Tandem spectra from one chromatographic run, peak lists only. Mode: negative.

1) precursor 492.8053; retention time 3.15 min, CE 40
80.0681;15
220.1316;100
267.2329;24
268.8518;32
300.1786;22

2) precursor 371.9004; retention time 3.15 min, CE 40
99.9245;24
103.9189;32
219.1887;100
219.2141;61
235.9260;81

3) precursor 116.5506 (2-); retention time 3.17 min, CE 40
99.9246;100
100.9250;5

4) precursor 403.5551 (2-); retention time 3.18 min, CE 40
58.2514;9
61.2086;11
78.9578;86
134.0458;30
152.9943;14
168.5899;11
218.9207;60
218.9481;39
226.3611;11
236.4253;13
247.4830;11
267.2324;100
306.0141;12
311.9400;10
403.5600;13

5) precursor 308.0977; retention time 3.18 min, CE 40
87.0075;30
87.9241;51
103.9188;95
161.8698;17
173.8701;23
175.8494;17
177.8649;17
181.8968;19
183.9124;47
189.8646;17
193.8607;36
217.8601;21
220.1083;20
224.7792;23
243.8799;89
249.8101;24
261.8901;100
263.8664;25

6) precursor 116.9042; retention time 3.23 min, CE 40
99.9246;100
100.9247;8
116.9027;7

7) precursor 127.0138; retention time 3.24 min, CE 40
55.0177;5
85.0281;6
86.0234;13
91.0002;5
99.0077;8
100.0388;7
127.0136;100

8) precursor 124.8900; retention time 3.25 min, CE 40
55.0290;28
110.9996;30
122.8938;34
124.8909;100

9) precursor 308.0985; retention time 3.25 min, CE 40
87.0073;41
87.9240;41
103.9189;94
161.7987;14
173.8693;30
175.8479;16
181.8970;26
183.9124;24
193.8595;33
195.8748;20
217.8591;21
243.8800;77
247.9380;16
249.8104;22
261.8903;100
263.8648;24

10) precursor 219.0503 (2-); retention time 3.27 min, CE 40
52.4787;19
87.9243;27
99.9248;33
103.9189;40
127.8687;20
129.8656;100
142.1123;19
154.9456;24
159.8594;24
160.8601;26
160.8909;18
161.8559;86
174.8631;36
184.8755;29
189.8507;30
201.8344;27
221.6127;76
257.8531;22

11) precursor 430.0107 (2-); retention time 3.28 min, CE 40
75.1042;11
78.9577;100
81.1040;12
82.8028;12
186.0821;11
220.8530;41
466.4262;13
575.6162;15
713.6636;16

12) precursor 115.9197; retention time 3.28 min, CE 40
73.0282;2
99.9247;95
100.9248;1
115.9197;100

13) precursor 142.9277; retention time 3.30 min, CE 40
53.0581;19
75.0074;100
79.9522;20
113.9249;50

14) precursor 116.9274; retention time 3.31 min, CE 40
99.9246;17
100.9248;2
116.9277;100

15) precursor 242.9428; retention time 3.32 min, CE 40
116.9276;7
118.9650;24
122.8927;7
146.9601;83
174.9550;100
220.2505;41

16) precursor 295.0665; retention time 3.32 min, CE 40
63.0931;20
177.9009;18
218.8620;100
218.8876;35
250.8402;18
282.8306;52

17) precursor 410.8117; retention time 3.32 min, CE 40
58.9464;49
76.0173;54
92.9185;75
101.9403;51
122.1121;58
136.9083;76
138.0357;58
164.1461;57
181.0376;62
218.8577;77
224.7894;100
313.1071;59
331.2272;54
369.9876;59

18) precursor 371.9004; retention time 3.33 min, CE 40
87.9242;14
99.9247;17
183.1309;12
219.1990;100
223.1577;12
234.1100;14
235.9264;49

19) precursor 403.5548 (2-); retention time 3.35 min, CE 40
78.9579;73
96.5128;12
124.5034;12
131.9852;12
134.0463;23
152.9950;19
158.9238;12
218.9049;12
218.9489;15
224.7832;21
246.5822;12
267.2334;100
296.0478;12
359.3645;13
461.7782;14

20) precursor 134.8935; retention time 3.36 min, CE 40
75.0074;4
87.0077;1
99.9246;5
117.9176;1
134.8935;100

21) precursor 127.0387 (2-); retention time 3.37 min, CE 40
65.6524;24
69.7982;24
71.0125;30
81.0757;28
83.0490;36
84.5381;27
86.0235;67
99.0078;36
100.0390;61
113.4203;29
115.4753;24
127.0385;61
157.1832;29
159.8591;100
196.6379;26
198.8734;25
221.8123;69
221.8374;51

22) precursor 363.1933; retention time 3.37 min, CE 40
58.0255;23
78.9578;35
99.9246;97
109.8671;22
145.9280;23
202.9294;36
211.0006;27
224.7772;46
227.2006;100
306.2424;26
328.8001;22
344.8669;28

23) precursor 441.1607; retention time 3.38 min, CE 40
104.9641;10
139.1780;11
219.0498;100
402.0299;12

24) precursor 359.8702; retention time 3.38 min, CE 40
57.2322;23
60.8038;19
89.1380;20
104.2269;22
190.6187;23
220.6984;100
228.4943;28
291.8836;30
305.4929;20

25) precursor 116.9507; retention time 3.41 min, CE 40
99.9246;100
100.9247;10
116.9538;7

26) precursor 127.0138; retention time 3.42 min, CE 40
83.9902;7
85.0284;9
86.0236;9
100.0391;6
127.0136;100

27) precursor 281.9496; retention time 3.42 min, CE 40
103.9188;4
107.0349;3
108.0190;7
126.0295;3
133.0143;23
150.0410;100
150.0705;2
164.9295;2
221.8798;1
235.9438;2
263.8371;2

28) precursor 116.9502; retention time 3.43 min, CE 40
99.9246;100
100.9247;10
116.9524;7

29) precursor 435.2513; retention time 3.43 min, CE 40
78.9586;38
123.0878;20
129.0982;17
267.2323;100
435.2514;41

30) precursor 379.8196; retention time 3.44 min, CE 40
103.0783;40
219.1320;51
219.1890;73
224.7686;52
224.7901;72
243.1980;65
265.8266;51
283.8389;100
323.2876;52

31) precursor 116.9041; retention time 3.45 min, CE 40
99.9246;100
100.9248;10

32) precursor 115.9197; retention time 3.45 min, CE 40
73.0283;2
99.9247;96
100.9248;1
115.9197;100

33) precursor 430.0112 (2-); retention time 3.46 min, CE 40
62.6929;16
68.9459;12
78.9577;100
79.5420;12
97.3171;15
105.3274;12
108.6002;12
160.7275;14
192.6591;14
221.7579;22
221.7833;28
244.9194;12
263.1221;15
348.0630;18
348.4851;13
540.5975;13
631.1865;12
687.3566;15

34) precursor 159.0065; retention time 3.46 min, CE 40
59.0125;2
68.9945;3
70.9978;7
79.9562;2
86.9926;16
97.0648;6
99.0079;3
99.9245;3
102.9875;34
114.9875;8
127.8690;8
130.9824;100
131.9834;3
141.8672;4
141.8894;3
144.0051;2

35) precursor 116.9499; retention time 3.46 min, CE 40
99.9246;100
100.9247;9
116.9521;7

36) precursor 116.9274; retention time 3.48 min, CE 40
99.9246;18
100.9248;2
116.9277;100

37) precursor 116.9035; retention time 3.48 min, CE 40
99.9247;100
100.9247;9
116.8999;3

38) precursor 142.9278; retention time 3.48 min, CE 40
50.2121;14
60.7020;17
61.8057;17
75.0074;100
93.1585;19
113.9258;25
132.0036;20

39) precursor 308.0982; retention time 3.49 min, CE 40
87.0074;38
87.9239;41
103.9190;93
173.8694;21
175.8491;34
181.8962;23
183.9121;26
189.8636;16
193.8605;33
195.8779;20
217.8594;25
224.7647;17
224.7859;24
239.9020;16
243.8793;90
249.8105;24
257.9144;20
261.8910;100

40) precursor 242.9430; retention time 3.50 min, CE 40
50.9299;6
101.8926;7
116.9274;5
118.9651;19
128.9313;6
146.9601;76
174.9552;100
219.2609;17

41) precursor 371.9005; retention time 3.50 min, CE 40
87.9246;18
191.1652;18
220.2445;100
235.9258;71
281.7273;19

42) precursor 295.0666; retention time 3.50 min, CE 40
65.9906;30
130.9024;28
158.9776;35
224.7710;65
224.7924;35
264.8210;36
282.8310;100

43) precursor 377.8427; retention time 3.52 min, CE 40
66.9512;48
219.1847;76
219.2305;46
224.7779;100

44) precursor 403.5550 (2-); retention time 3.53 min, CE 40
58.8613;11
64.3698;13
78.2423;11
78.9579;73
79.5620;11
90.1255;11
134.0468;14
224.1597;26
267.2335;100
270.4950;12
382.5526;13
633.0155;16
702.4328;13
707.1501;14

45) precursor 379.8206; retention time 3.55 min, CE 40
86.9625;19
168.1311;21
195.0607;19
219.0392;100
219.0665;53
265.8268;36
283.8384;61

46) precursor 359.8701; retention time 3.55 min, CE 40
51.1761;11
61.2702;12
66.5601;13
67.7204;12
219.2327;100
269.0622;11
332.5512;12

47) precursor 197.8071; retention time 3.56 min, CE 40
64.9446;2
87.9240;5
97.9596;2
98.9552;4
103.9189;48
108.9134;2
108.9344;3
114.9502;4
122.8930;27
123.9010;11
141.9116;11
141.9487;2
142.9450;6
160.8411;34
162.8381;100
169.9066;9
170.9398;4
197.8072;70

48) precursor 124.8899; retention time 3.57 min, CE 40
69.0335;32
100.9459;28
124.8908;100

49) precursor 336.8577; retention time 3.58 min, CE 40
54.0480;18
59.0695;19
72.0111;22
185.1774;21
221.1561;100

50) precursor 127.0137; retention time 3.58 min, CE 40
71.0127;6
85.0279;4
86.0236;8
99.0072;7
100.0395;7
127.0136;100

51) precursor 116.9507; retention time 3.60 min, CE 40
99.9246;100
100.9247;10

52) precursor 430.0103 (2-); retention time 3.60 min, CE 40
66.2754;14
70.1112;14
73.9931;14
78.8034;13
78.9579;100
107.8277;14
110.6174;18
165.1921;14
221.5243;32
221.5497;44
262.4500;14

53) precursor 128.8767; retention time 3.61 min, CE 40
61.9870;66
68.9970;61
72.9918;44
84.0471;39
84.9835;45
85.0278;100
99.9247;92
128.8770;80

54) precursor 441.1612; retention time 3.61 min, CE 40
58.6261;71
65.5769;71
74.9229;57
119.3366;57
211.3770;71
218.5664;69
218.6137;100
224.7810;89
424.8505;72

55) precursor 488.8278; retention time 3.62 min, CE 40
87.9962;43
146.9378;46
167.9219;39
221.9749;90
221.9998;100
243.2907;39
316.3580;43
352.8543;55
451.1453;43

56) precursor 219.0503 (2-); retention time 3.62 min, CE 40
87.9240;23
99.9246;48
103.9191;50
127.8692;36
128.8696;33
129.8659;99
159.8596;29
160.8592;33
161.8559;100
172.9567;37
174.8633;27
182.8974;24
184.8761;33
189.8501;49
201.8334;39
221.3946;99
367.8954;21
382.0623;22

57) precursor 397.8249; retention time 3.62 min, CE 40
73.1059;62
175.9278;59
187.8507;73
219.0031;65
224.7737;100
224.7962;72
263.2951;70
279.8536;79
366.4540;82

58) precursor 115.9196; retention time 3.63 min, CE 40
73.0283;2
99.9247;100
100.9251;2
115.9197;99

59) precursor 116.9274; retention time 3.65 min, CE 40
99.9246;17
100.9248;1
116.9277;100

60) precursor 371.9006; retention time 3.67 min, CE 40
50.9127;25
103.9187;44
185.1158;27
220.2423;100
235.9247;63

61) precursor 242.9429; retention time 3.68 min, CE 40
69.0819;5
116.9270;7
118.9648;21
131.0762;6
146.9602;86
174.9551;100

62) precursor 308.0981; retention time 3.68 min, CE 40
87.0077;32
87.9241;38
103.9189;82
173.8696;18
175.8493;20
177.8647;15
181.8964;23
183.9118;37
193.8598;20
195.8762;14
217.8593;27
221.1315;39
221.1577;28
239.9025;26
243.8804;100
249.8097;20
261.8904;100
271.9209;16

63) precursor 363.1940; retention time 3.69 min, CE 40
62.9329;20
99.9246;75
115.9197;32
144.9233;30
206.1316;34
224.7707;53
224.7931;46
227.2009;100
229.1499;22
230.2135;27
329.6532;22

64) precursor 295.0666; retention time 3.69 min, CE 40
66.0084;20
83.0794;24
130.9828;28
158.9776;24
184.0678;26
224.7667;35
224.7896;39
250.8426;30
282.8307;100

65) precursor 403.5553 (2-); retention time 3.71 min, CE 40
59.9228;12
61.2924;13
78.9578;72
79.5209;12
121.7004;12
134.0458;26
144.4150;17
152.9956;24
170.8402;15
218.9686;12
224.7722;19
242.6186;15
243.8809;15
261.8901;16
267.2324;100
267.7041;13
403.5531;19

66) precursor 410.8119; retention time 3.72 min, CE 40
64.8657;15
80.4288;18
110.2809;19
131.6038;18
136.9096;24
175.2133;17
180.8980;17
219.5624;34
219.5879;100
286.4722;18

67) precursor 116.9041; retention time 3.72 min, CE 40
99.9246;100
100.9247;9
116.9025;7

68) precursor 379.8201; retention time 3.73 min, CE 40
58.9644;13
196.1950;13
219.2339;100
265.8283;21
276.1797;13
283.8384;28

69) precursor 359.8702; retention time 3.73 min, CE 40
103.9191;75
219.3985;99
219.4951;68
224.7677;100
224.7883;76
278.4813;77

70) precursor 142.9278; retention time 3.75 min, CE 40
70.0166;17
75.0076;100
99.9247;23
113.9247;28

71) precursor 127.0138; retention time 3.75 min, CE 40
71.0128;5
83.0489;4
86.0236;7
100.0395;6
105.0786;3
127.0137;100

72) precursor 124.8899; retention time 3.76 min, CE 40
55.0288;36
67.9519;24
70.9627;24
93.0082;24
96.9915;22
97.0288;31
124.8913;100

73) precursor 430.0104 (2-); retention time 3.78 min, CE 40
62.8954;14
64.9277;17
78.9576;100
79.5629;16
103.1770;14
131.9432;17
149.2151;16
221.1548;54
221.1806;31
258.9240;20
314.9962;17
435.9650;18
489.9832;16
766.2554;23

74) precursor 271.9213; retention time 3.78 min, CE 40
144.0685;22
183.9124;38
221.2716;100
225.9158;44

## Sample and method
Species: Edwardsiella tarda
Instrument: Agilent 6470A
Preparation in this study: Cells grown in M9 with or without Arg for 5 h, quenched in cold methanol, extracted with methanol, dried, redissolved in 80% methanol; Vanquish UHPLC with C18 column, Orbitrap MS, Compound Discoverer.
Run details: treatment: exogenous L-arginine; time: 5 h; medium: M9 minimal medium; strain: ATCC 15947; material: Bacterial cells
Title: Impact of Exogenous Arginine Addition on the Bacterial Metabolome
